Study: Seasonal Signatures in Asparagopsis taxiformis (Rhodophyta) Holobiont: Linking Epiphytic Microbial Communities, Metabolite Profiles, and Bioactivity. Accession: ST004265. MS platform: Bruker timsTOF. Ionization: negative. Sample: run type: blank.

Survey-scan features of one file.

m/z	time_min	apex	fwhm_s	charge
350.8702	2.23	1.3e3	46	-
140.9781	2.32	1.3e3	20	-
264.9084	2.35	1.4e3	8	-
270.9425	2.35	1.3e3	40	-
204.9135	2.37	1.6e3	15	-
264.9257	2.44	1.6e3	62	-
262.9072	2.49	1.3e3	21	-
140.9783	2.63	1.5e3	25	-
310.8778	2.70	1.5e3	8	-
500.8138	2.80	1.2e3	9	-
174.9924	2.82	1.3e3	10	-
204.9709	2.88	1.5e3	34	-
262.9077	3.04	1.3e3	11	-
204.9132	3.06	1.3e3	20	-
140.9783	3.09	1.5e3	10	-
195.9060	3.16	1.6e3	12	-
204.9709	3.26	1.3e3	7	-
142.9963	3.55	1.5e3	67	-
262.9076	3.57	1.5e3	25	-
244.9062	3.57	1.1e3	10	-
310.9349	3.59	1.3e3	9	-
224.9159	3.61	1.4e3	8	-
264.9258	3.66	1.6e3	38	-
346.8475	3.67	1.4e3	9	-
142.9963	3.76	1.5e3	67	-
195.9061	3.83	1.6e3	14	-
264.9083	3.83	1.1e3	6	-
272.8833	3.86	1.2e3	6	-
452.8133	4.02	1.1e3	20	-
346.8477	4.07	1.3e3	23	-
264.9085	4.07	1.3e3	11	-
308.8841	4.09	1.5e3	25	-
235.9052	4.09	1.3e3	7	-
255.2331	4.12	1.3e3	15	-
370.8738	4.14	1.3e3	11	-
264.9260	4.26	1.5e3	43	-
410.8257	4.26	1.3e3	20	-
341.8696	4.31	1.4e3	21	-
182.9891	4.31	1.3e3	7	-
361.8681	4.33	1.4e3	38	-
224.9162	4.33	1.1e3	20	-
346.8490	4.36	1.3e3	22	-
201.0255	4.41	1.3e3	9	-
246.9303	4.50	1.6e3	51	-
347.8867	4.50	1.4e3	20	-
410.8256	4.57	1.2e3	9	-
436.8431	4.57	1.1e3	22	-
370.8737	4.60	1.5e3	36	-
118.9519	4.62	1.3e3	10	-
195.9060	4.64	1.6e3	51	-
264.9082	4.69	1.2e3	8	-
361.8684	4.74	1.4e3	21	-
450.8194	4.76	1.5e3	54	-
346.8494	4.77	1.1e3	9	-
450.8408	4.79	1.2e3	27	-
244.8754	4.81	1.2e3	14	-
367.8826	4.89	1.5e3	46	-
410.8251	4.89	1.3e3	8	-
264.9087	4.91	1.3e3	11	-
143.1078	4.93	1.3e3	7	-
612.7973	4.96	1.3e3	30	-
142.9964	5.01	1.2e3	11	-
118.9518	5.08	1.4e3	19	-
322.0007	5.22	1.5e3	20	-
142.9961	5.22	1.2e3	11	-
118.9520	5.29	1.6e3	9	-
161.1007	5.29	1.2e3	10	-
578.9525	5.33	1.5e3	22	-
556.8001	5.75	1.5e3	89	-
246.9312	5.77	1.4e3	14	-
436.8417	5.79	1.3e3	16	-
142.9963	5.82	1.4e3	12	-
470.8393	5.84	1.5e3	38	-
628.7705	5.84	1.2e3	16	-
528.8055	5.86	1.4e3	8	-
143.9159	5.89	1.3e3	23	-
370.8715	5.89	1.2e3	10	-
264.9083	5.94	1.1e3	4	-
381.8706	5.96	1.4e3	51	-
160.9496	5.96	1.2e3	19	-
178.9033	6.03	1.5e3	56	-
436.8410	6.10	1.2e3	9	-
606.7808	6.11	1.4e3	47	-
372.8637	6.13	1.5e3	24	-
264.9087	6.15	1.4e3	18	-
450.8244	6.20	1.5e3	26	-
294.1799	6.24	1.4e3	9	-
262.9080	6.26	1.6e3	15	-
718.7597	6.28	1.2e3	28	-
180.9266	6.32	1.5e3	6	-
628.7708	6.44	1.5e3	31	-
824.7253	6.46	1.5e3	89	-
209.1551	6.48	1.5e3	6	-
450.8299	6.48	1.4e3	5	-
474.8486	6.68	1.4e3	25	-
381.8705	6.72	1.1e3	15	-
236.1058	6.79	1.6e3	41	-
138.9104	6.81	1.4e3	9	-
410.8244	6.85	1.5e3	9	-
368.8841	6.86	1.6e3	82	-
118.9273	6.88	1.4e3	8	-
474.8478	7.07	1.1e3	11	-
195.9061	7.07	1.1e3	11	-
354.8597	7.12	1.4e3	83	-
297.2436	7.14	1.5e3	8	-
178.9031	7.16	1.4e3	11	-
450.8300	7.16	1.3e3	30	-
577.1054	7.19	1.7e3	8	-
138.9105	7.23	1.6e3	24	-
269.2494	7.27	1.5e3	13	-
295.2281	7.30	1.5e3	6	-
522.8065	7.45	1.2e3	9	-
551.1297	7.47	1.6e3	4	-
134.8951	7.48	1.0e3	7	-
331.2875	7.54	1.4e3	10	-
144.9652	7.58	1.3e3	17	-
475.1791	7.61	1.6e3	62	-
368.8847	7.64	1.2e3	12	-
251.2019	7.72	1.6e3	5	-
184.9684	7.72	1.6e3	7	-
327.1801	7.72	1.1e3	7	-
405.1568	7.73	1.6e3	43	-
120.9489	7.77	1.4e3	15	-
144.9651	7.84	1.4e3	7	-
473.1793	7.90	1.2e3	13	-
184.9680	7.93	1.4e3	12	-
339.2363	7.97	1.2e3	17	-
367.1633	7.99	1.6e3	55	-
221.0671	8.01	1.2e3	13	-
419.1513	8.07	1.6e3	17	-
443.3013	8.07	1.5e3	13	-
277.2175	8.09	1.5e3	4	-
383.1746	8.09	1.4e3	19	-
120.9488	8.16	1.3e3	12	-
261.0598	8.30	1.5e3	93	-
593.1702	8.32	1.4e3	20	-
116.9626	8.35	1.3e3	15	-
119.9470	8.39	1.4e3	16	-
327.2729	8.41	1.6e3	49	-
529.2003	8.48	1.4e3	18	-
489.2071	8.59	1.5e3	51	-
673.2958	8.59	1.3e3	13	-
236.1060	8.59	1.2e3	8	-
363.1564	8.61	1.4e3	18	-
489.1959	8.69	1.5e3	18	-
561.4373	8.75	1.4e3	8	-
413.2676	8.75	1.4e3	32	-
523.1833	8.81	1.2e3	27	-
475.2525	8.83	1.5e3	16	-
456.2706	8.83	1.1e3	10	-
517.2922	8.86	1.5e3	30	-
294.1796	8.86	1.3e3	29	-
522.2216	8.88	1.6e3	39	-
118.9695	8.88	1.3e3	25	-
705.5760	8.90	1.4e3	13	-
479.3740	8.93	1.6e3	15	-
325.2574	9.02	1.6e3	18	-
953.5956	9.02	1.3e3	27	-
389.2452	9.08	1.4e3	11	-
221.1547	9.11	1.1e3	7	-
475.2534	9.17	1.5e3	21	-
644.5756	9.17	1.4e3	17	-
210.8424	9.21	1.3e3	15	-
517.2627	9.21	1.0e3	15	-
449.2320	9.30	1.4e3	39	-
503.2097	9.33	1.2e3	19	-
176.9495	9.36	1.5e3	50	-
804.5758	9.43	1.4e3	15	-
435.2594	9.46	1.3e3	17	-
108.9020	9.49	1.6e3	21	-
420.1534	9.55	1.2e3	21	-
623.2169	9.55	1.2e3	11	-
565.2467	9.64	1.4e3	39	-
564.2507	9.67	1.3e3	22	-
294.1795	9.70	1.4e3	39	-
199.1711	9.82	1.1e3	13	-
665.3170	9.82	1.1e3	19	-
623.2150	9.88	1.2e3	13	-
495.3165	10.20	1.6e3	71	-
116.9724	10.29	1.2e3	15	-
559.4368	10.32	1.6e3	17	-
863.5887	10.39	1.6e3	11	-
665.3162	10.42	1.5e3	30	-
733.4352	10.42	1.4e3	23	-
683.5500	10.42	1.3e3	17	-
713.4269	10.42	1.3e3	11	-
718.8770	10.45	1.6e3	13	3
357.2471	10.45	1.5e3	84	-
220.1469	10.45	1.4e3	26	-
722.3019	10.45	1.4e3	17	-
525.3557	10.45	1.4e3	17	-
629.3677	10.45	1.2e3	19	-
615.3646	10.45	1.2e3	35	-
719.8143	10.48	1.6e3	15	-
719.0735	10.48	1.6e3	11	-
174.0774	10.48	1.6e3	46	-
718.6966	10.48	1.5e3	11	3
718.7170	10.48	1.5e3	13	-
719.8556	10.51	1.6e3	15	-
718.8259	10.51	1.6e3	15	-
